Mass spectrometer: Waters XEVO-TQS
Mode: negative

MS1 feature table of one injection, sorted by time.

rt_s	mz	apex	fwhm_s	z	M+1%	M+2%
8	146.745	2.0e6	10	-	-	-
14	338.909	9.2e5	29	-	-	-
18	190.611	4.2e6	12	-	-	-
18	190.675	3.2e6	10	-	-	-
18	325.143	3.1e6	10	-	-	-
18	191.123	2.6e6	24	-	-	-
18	190.931	2.5e6	10	-	-	-
18	190.995	2.5e6	10	-	-	-
18	190.867	2.5e6	14	-	-	-
18	191.059	2.4e6	12	-	-	-
18	219.042	2.2e6	16	-	-	-
18	191.315	2.2e6	8	-	-	-
18	296.906	2.1e6	14	-	-	-
18	324.823	2.0e6	14	-	-	-
18	296.970	1.9e6	14	-	-	-
18	325.335	1.7e6	18	-	-	-
18	218.978	8.4e5	18	-	-	-
20	325.591	1.2e6	14	-	-	-
20	339.101	9.1e5	45	-	-	-
22	338.781	1.0e6	20	-	-	-
27	255.413	7.5e5	10	-	-	-
29	218.850	2.5e6	20	-	-	-
29	338.973	2.2e6	12	-	-	-
31	194.453	3.0e6	47	-	-	-
31	195.413	1.5e6	67	-	-	-
31	254.901	1.1e6	16	-	-	-
31	61.251	9.6e5	16	-	-	-
31	62.339	6.9e5	20	-	-	-
33	255.285	9.1e5	20	-	-	-
33	195.669	8.9e5	14	-	-	-
35	195.221	2.7e6	20	-	-	-
35	272.958	1.2e6	24	-	-	-
35	254.837	1.2e6	20	-	-	-
35	117.287	1.1e6	24	-	-	-
35	283.395	9.0e5	27	-	-	-
35	169.287	4.7e5	10	-	-	-
37	255.093	1.2e6	22	-	-	-
37	325.975	5.2e5	18	-	-	-
39	60.738	1.2e6	18	-	-	-
39	311.504	1.0e6	16	-	-	-
39	172.937	1.0e6	33	-	-	-
39	195.477	1.0e6	43	-	-	-
39	283.139	8.8e5	20	-	-	-
39	94.425	8.6e5	12	-	-	-
41	194.581	3.5e6	57	-	-	-
41	311.440	1.0e6	45	-	-	-
41	197.078	1.0e6	22	-	-	-
41	190.803	1.0e6	35	-	-	-
43	194.517	3.4e6	73	-	-	-
43	195.285	2.4e6	10	-	-	-
43	60.674	1.8e6	12	-	-	-
43	273.150	1.2e6	22	-	-	-
43	310.608	7.1e5	16	-	-	-
43	325.719	4.8e5	14	-	-	-
45	146.553	1.6e6	27	-	-	-
45	195.862	1.3e6	12	-	-	-
45	61.186	1.3e6	20	-	-	-
45	255.221	1.2e6	43	-	-	-
45	190.739	1.2e6	29	-	-	-
45	339.485	1.1e6	18	-	-	-
45	172.873	1.1e6	16	-	-	-
45	196.118	9.8e5	33	-	-	-
47	194.709	4.8e6	82	-	-	-
47	273.214	1.2e6	24	-	-	-
47	78.926	7.4e5	18	-	-	-
49	195.157	4.1e6	67	-	-	-
49	272.702	1.6e6	39	-	-	-
49	169.222	8.4e5	16	-	-	-
51	194.965	3.8e6	90	-	-	-
51	116.455	1.4e6	80	-	-	-
51	61.122	1.4e6	43	-	-	-
51	296.841	6.6e5	16	-	-	-
53	194.901	4.1e6	67	-	-	-
53	311.248	2.0e6	20	-	-	-
53	191.315	1.0e6	35	-	-	-
53	96.858	7.9e5	39	-	-	-
55	195.605	1.5e6	33	-	-	-
55	655.634	1.1e6	18	-	-	-
55	272.510	9.4e5	14	-	-	-
55	78.862	7.2e5	12	-	-	-
55	95.321	5.6e5	35	-	-	-
57	195.093	4.3e6	63	-	-	-
57	61.058	1.3e6	35	-	-	-
57	173.257	7.5e5	12	-	-	-
57	96.602	7.0e5	12	-	-	-
59	195.029	4.1e6	33	-	-	-
59	146.809	2.1e6	27	-	-	-
59	168.966	8.8e5	16	-	-	-
59	196.182	7.6e5	37	-	-	-
61	194.837	4.0e6	49	-	-	-
61	190.867	2.0e6	10	-	-	-
61	190.675	1.5e6	10	-	-	-
61	218.978	6.9e5	20	-	-	-
63	116.391	1.4e6	20	-	-	-
63	96.794	1.2e6	18	-	-	-
63	117.351	8.9e5	31	-	-	-
65	273.086	1.7e6	10	-	-	-
65	272.894	1.5e6	29	-	-	-
65	272.638	1.4e6	57	-	-	-
65	173.193	1.1e6	35	-	-	-
65	273.022	9.5e5	29	-	-	-
65	97.178	7.9e5	16	-	-	-
67	116.519	2.7e6	8	-	-	-
67	60.610	1.0e6	55	-	-	-
67	60.674	9.5e5	24	-	-	-
69	60.994	1.7e6	12	-	-	-
69	195.990	1.4e6	29	-	-	-
69	339.421	1.4e6	39	-	-	-
71	116.903	2.6e6	33	-	-	-
71	311.312	2.0e6	18	-	-	-
71	195.349	1.8e6	10	-	-	-
71	116.839	1.8e6	29	-	-	-
71	310.736	1.3e6	16	-	-	-
71	255.029	1.2e6	14	-	-	-
71	273.150	1.1e6	31	-	-	-
71	272.766	1.1e6	22	-	-	-
71	311.440	1.0e6	14	-	-	-
73	61.251	1.1e6	37	-	-	-
73	339.037	9.0e5	22	-	-	-
73	254.965	7.7e5	20	-	-	-
73	255.285	7.4e5	8	-	-	-
75	219.042	1.4e6	18	-	-	-
75	272.446	1.3e6	39	-	-	-
75	147.322	1.2e6	12	-	-	-
75	297.098	7.5e5	18	-	-	-
77	311.120	2.1e6	8	-	-	-
77	325.399	1.2e6	18	-	-	-
77	168.902	9.9e5	16	-	-	-
77	96.986	9.0e5	20	-	-	-
80	254.901	9.5e5	22	-	-	-
82	95.257	1.7e6	22	-	-	-
82	218.722	1.1e6	12	-	-	-
82	296.713	9.7e5	35	-	-	-
84	195.862	1.5e6	8	-	-	-
84	338.909	1.3e6	31	-	-	-
84	324.630	1.3e6	16	-	-	-
84	296.970	1.1e6	12	-	-	-
84	339.293	8.9e5	20	-	-	-
86	194.645	4.2e6	29	-	-	-
86	190.931	1.3e6	20	-	-	-
86	219.234	7.7e5	18	-	-	-
88	60.802	1.3e6	33	-	-	-
88	225.189	8.3e5	16	-	-	-
88	196.118	7.8e5	22	-	-	-
90	310.928	1.6e6	35	-	-	-
90	172.809	1.5e6	33	-	-	-
90	194.325	1.2e6	20	-	-	-
90	283.331	1.1e6	20	-	-	-
90	272.702	1.0e6	10	-	-	-
90	195.605	5.8e5	10	-	-	-
92	324.759	1.5e6	20	-	-	-
92	136.243	7.4e5	18	-	-	-
94	194.773	4.4e6	24	-	-	-
94	147.770	2.2e6	33	-	-	-
94	310.800	1.5e6	10	-	-	-
94	230.184	1.4e6	14	-	-	-
94	173.129	1.3e6	49	-	-	-
94	97.178	1.2e6	16	-	-	-
94	229.736	1.1e6	22	-	-	-
94	254.773	1.1e6	22	-	-	-
94	169.287	8.5e5	12	-	-	-
96	147.706	2.6e6	33	-	-	-
96	148.282	2.4e6	24	-	-	-
96	148.026	2.3e6	55	-	-	-
96	148.218	2.2e6	27	-	-	-
96	228.455	1.7e6	24	-	-	-
96	60.866	1.6e6	124	-	-	-
96	61.058	1.5e6	31	-	-	-
96	148.410	1.3e6	20	-	-	-
96	60.610	1.3e6	12	-	-	-
96	230.248	1.2e6	31	-	-	-
96	228.839	1.1e6	16	-	-	-
96	95.321	9.5e5	18	-	-	-
96	229.800	9.3e5	35	-	-	-
96	297.290	6.8e5	20	-	-	-
98	325.079	1.8e6	12	-	-	-
98	339.357	1.6e6	14	-	-	-
98	225.382	1.1e6	16	-	-	-
100	148.154	2.6e6	12	-	-	-
100	324.887	2.1e6	27	-	-	-
100	147.578	1.7e6	22	-	-	-
100	229.928	1.5e6	20	-	-	-
100	272.958	1.4e6	18	-	-	-
100	255.093	1.3e6	41	-	-	-
100	97.050	9.4e5	14	-	-	-
102	228.071	1.0e7	14	-	-	-
102	227.687	8.7e6	16	-	-	-
102	227.879	8.5e6	18	-	-	-
102	227.559	7.2e6	20	-	-	-
102	228.327	5.5e6	16	-	-	-
102	148.090	2.5e6	31	-	-	-
102	255.221	1.4e6	43	-	-	-
102	228.519	1.3e6	33	-	-	-
102	230.312	1.1e6	12	-	-	-
102	172.680	9.9e5	51	-	-	-
104	227.815	9.8e6	18	-	-	-
104	228.135	9.1e6	12	-	-	-
104	227.623	9.1e6	10	-	-	-
104	228.007	8.1e6	18	-	-	-
104	228.199	8.0e6	18	-	-	-
104	227.751	8.0e6	16	-	-	-
104	227.943	7.5e6	18	-	-	-
104	228.263	7.2e6	18	-	-	-
104	227.495	6.5e6	10	-	-	-
104	228.391	4.6e6	12	-	-	-
104	227.431	2.8e6	16	-	-	-
104	147.962	2.8e6	18	-	-	-
104	147.642	2.4e6	18	-	-	-
104	229.672	2.0e6	22	-	-	-
104	135.795	1.6e6	20	-	-	-
104	229.416	1.4e6	16	-	-	-
104	60.738	1.2e6	51	-	-	-
104	147.514	1.2e6	31	-	-	-
104	228.711	1.1e6	12	-	-	-
104	228.775	1.0e6	16	-	-	-
104	296.906	1.0e6	63	-	-	-
106	147.898	2.7e6	12	-	-	-
106	229.224	1.7e6	24	-	-	-
106	232.809	1.5e6	14	-	-	-
106	229.992	1.3e6	35	-	-	-
106	254.965	1.2e6	31	-	-	-
106	148.346	1.2e6	22	-	-	-
106	229.544	1.0e6	33	-	-	-
108	311.056	2.7e6	10	-	-	-
108	310.992	1.8e6	37	-	-	-
108	229.096	1.6e6	8	-	-	-
108	254.837	1.2e6	8	-	-	-
108	229.160	1.2e6	14	-	-	-
110	233.130	1.5e6	14	-	-	-
110	339.165	1.3e6	67	-	-	-
112	95.001	2.6e6	27	-	-	-
112	218.978	1.3e6	12	-	-	-
112	233.258	1.2e6	12	-	-	-
112	338.909	7.2e5	14	-	-	-
114	206.940	2.1e6	18	-	-	-
114	61.443	1.6e6	37	-	-	-
114	173.257	1.3e6	18	-	-	-
114	229.864	1.2e6	20	-	-	-
114	283.139	9.8e5	8	-	-	-
114	339.549	9.4e5	22	-	-	-
114	296.970	8.0e5	8	-	-	-
114	219.234	7.9e5	18	-	-	-
116	297.162	9.8e5	10	-	-	-
118	168.966	3.9e6	10	-	-	-
118	206.876	2.6e6	8	-	-	-
118	147.834	2.5e6	8	-	-	-
118	206.812	2.5e6	12	-	-	-
118	206.748	2.0e6	14	-	-	-
118	212.703	1.9e6	39	-	-	-
118	172.809	1.5e6	47	-	-	-
120	207.004	2.9e6	16	-	-	-
120	206.684	2.2e6	14	-	-	-
120	207.068	2.2e6	14	-	-	-
120	255.285	1.4e6	12	-	-	-
120	191.123	1.4e6	43	-	-	-
120	324.630	1.0e6	24	-	-	-
122	325.399	2.1e6	29	-	-	-
122	207.132	1.8e6	22	-	-	-
122	206.491	1.2e6	8	-	-	-
122	339.293	1.2e6	18	-	-	-
122	230.120	9.5e5	10	-	-	-
124	169.094	2.6e6	31	-	-	-
124	207.196	1.6e6	22	-	-	-
124	173.065	1.2e6	45	-	-	-
124	283.011	1.2e6	20	-	-	-
124	136.243	8.8e5	31	-	-	-
126	168.646	2.9e6	14	-	-	-
126	311.184	1.6e6	12	-	-	-
126	172.745	1.3e6	20	-	-	-
126	219.106	1.3e6	51	-	-	-
126	297.290	1.2e6	10	-	-	-
128	325.207	2.7e6	8	-	-	-
128	172.616	1.1e6	31	-	-	-
131	168.710	2.6e6	29	-	-	-
131	147.578	1.1e6	18	-	-	-
131	310.864	1.1e6	22	-	-	-
131	173.129	1.0e6	14	-	-	-
133	169.030	2.8e6	59	-	-	-
133	212.959	2.2e6	24	-	-	-
133	169.415	1.1e6	33	-	-	-
133	219.042	9.1e5	49	-	-	-
135	94.681	2.8e6	18	-	-	-
135	233.066	1.3e6	35	-	-	-
135	212.831	1.2e6	31	-	-	-
137	310.928	1.6e6	24	-	-	-
137	212.895	1.3e6	51	-	-	-
139	168.454	1.8e6	37	-	-	-
139	169.351	1.0e6	12	-	-	-
141	514.403	1.1e7	12	-	-	-
141	514.019	8.1e6	12	-	-	-
141	513.955	7.9e6	12	-	-	-
141	514.595	7.5e6	10	-	-	-
141	60.930	1.7e6	41	-	-	-
141	213.023	9.8e5	29	-	-	-
141	311.440	9.1e5	29	-	-	-
143	60.802	1.3e6	49	-	-	-
143	218.978	1.3e6	47	-	-	-
143	218.722	1.2e6	14	-	-	-
143	297.162	1.1e6	16	-	-	-
143	215.712	1.1e6	8	-	-	-
143	282.947	8.9e5	18	-	-	-
143	283.267	7.7e5	10	-	-	-
145	218.786	1.7e6	37	-	-	-
145	283.139	1.2e6	20	-	-	-
145	172.873	1.1e6	88	-	-	-
145	213.151	1.1e6	31	-	-	-
145	255.029	1.1e6	51	-	-	-
147	95.257	1.9e6	55	-	-	-
147	190.931	1.6e6	41	-	-	-
147	297.098	8.8e5	27	-	-	-
149	212.767	1.2e6	31	-	-	-
149	190.867	1.1e6	14	-	-	-
149	127.149	1.0e6	14	-	-	-
149	124.139	9.6e5	22	-	-	-
151	254.965	1.4e6	20	-	-	-
151	116.711	1.1e6	18	-	-	-
151	282.819	9.9e5	20	-	-	-
153	146.425	2.7e6	24	-	-	-
153	325.335	1.8e6	57	-	-	-
153	147.770	1.1e6	14	-	-	-
155	136.179	1.8e6	33	-	-	-
155	172.745	1.5e6	33	-	-	-
155	255.093	6.9e5	14	-	-	-
157	61.058	1.7e6	43	-	-	-
159	324.695	1.4e6	110	-	-	-
159	154.878	8.5e5	18	-	-	-
161	135.603	1.4e6	37	-	-	-
161	228.455	1.2e6	33	-	-	-
161	283.459	8.5e5	27	-	-	-
163	94.489	1.9e6	18	-	-	-
163	60.994	1.7e6	51	-	-	-
163	126.957	1.6e6	12	-	-	-
163	219.426	1.3e6	10	-	-	-
163	190.547	9.5e5	22	-	-	-
165	218.914	1.2e6	33	-	-	-
165	283.331	9.6e5	12	-	-	-
165	126.701	9.4e5	18	-	-	-
167	227.623	3.7e6	16	-	-	-
167	215.840	1.2e6	16	-	-	-
169	168.902	3.5e6	10	-	-	-
169	212.959	1.3e6	37	-	-	-
169	338.973	9.6e5	14	-	-	-
169	297.226	9.5e5	22	-	-	-
171	228.391	1.2e6	16	-	-	-
171	282.947	1.2e6	18	-	-	-
171	195.221	1.1e6	43	-	-	-
175	215.905	1.8e6	16	-	-	-
175	310.928	1.7e6	22	-	-	-
175	61.186	1.5e6	53	-	-	-
175	296.841	1.0e6	16	-	-	-
177	60.674	1.4e6	24	-	-	-
177	233.002	1.3e6	37	-	-	-
177	213.087	7.9e5	14	-	-	-
179	116.967	2.3e6	29	-	-	-
179	172.616	1.7e6	47	-	-	-
179	215.584	1.4e6	37	-	-	-
179	213.023	1.1e6	18	-	-	-
179	283.075	1.0e6	31	-	-	-
179	60.738	9.6e5	20	-	-	-
179	195.285	9.1e5	14	-	-	-
181	325.143	2.6e6	27	-	-	-
181	147.322	2.0e6	12	-	-	-
181	215.776	8.1e5	16	-	-	-
181	801.853	7.5e5	20	-	-	-
184	310.864	2.4e6	16	-	-	-
184	172.552	1.7e6	16	-	-	-
184	393.204	1.7e6	20	-	-	-
184	255.413	1.2e6	18	-	-	-
184	190.675	1.0e6	24	-	-	-
184	297.098	1.0e6	24	-	-	-
186	148.218	1.1e6	18	-	-	-
186	190.483	1.0e6	24	-	-	-
186	126.637	7.6e5	16	-	-	-
190	94.553	2.1e6	41	-	-	-
190	325.079	1.9e6	22	-	-	-
190	219.298	1.2e6	14	-	-	-
192	194.581	2.2e6	14	-	-	-
192	311.120	1.8e6	35	-	-	-
192	61.122	1.6e6	29	-	-	-
192	297.034	1.2e6	43	-	-	-
192	219.106	1.0e6	24	-	-	-
192	117.031	6.9e5	18	-	-	-
194	147.065	5.0e6	16	-	-	-
194	136.243	1.2e6	20	-	-	-
194	190.995	9.7e5	20	-	-	-
196	95.065	2.6e6	37	-	-	-
196	172.809	2.2e6	31	-	-	-
196	172.937	1.8e6	33	-	-	-
196	169.351	1.8e6	18	-	-	-
196	212.831	1.6e6	29	-	-	-
196	126.957	1.1e6	16	-	-	-
196	135.474	8.5e5	20	-	-	-
198	218.850	1.4e6	31	-	-	-
198	148.154	1.1e6	14	-	-	-
198	338.781	9.1e5	18	-	-	-
200	296.777	1.3e6	27	-	-	-
200	172.488	1.2e6	33	-	-	-
200	96.922	9.4e5	10	-	-	-
202	94.617	2.7e6	35	-	-	-
202	195.093	2.0e6	31	-	-	-
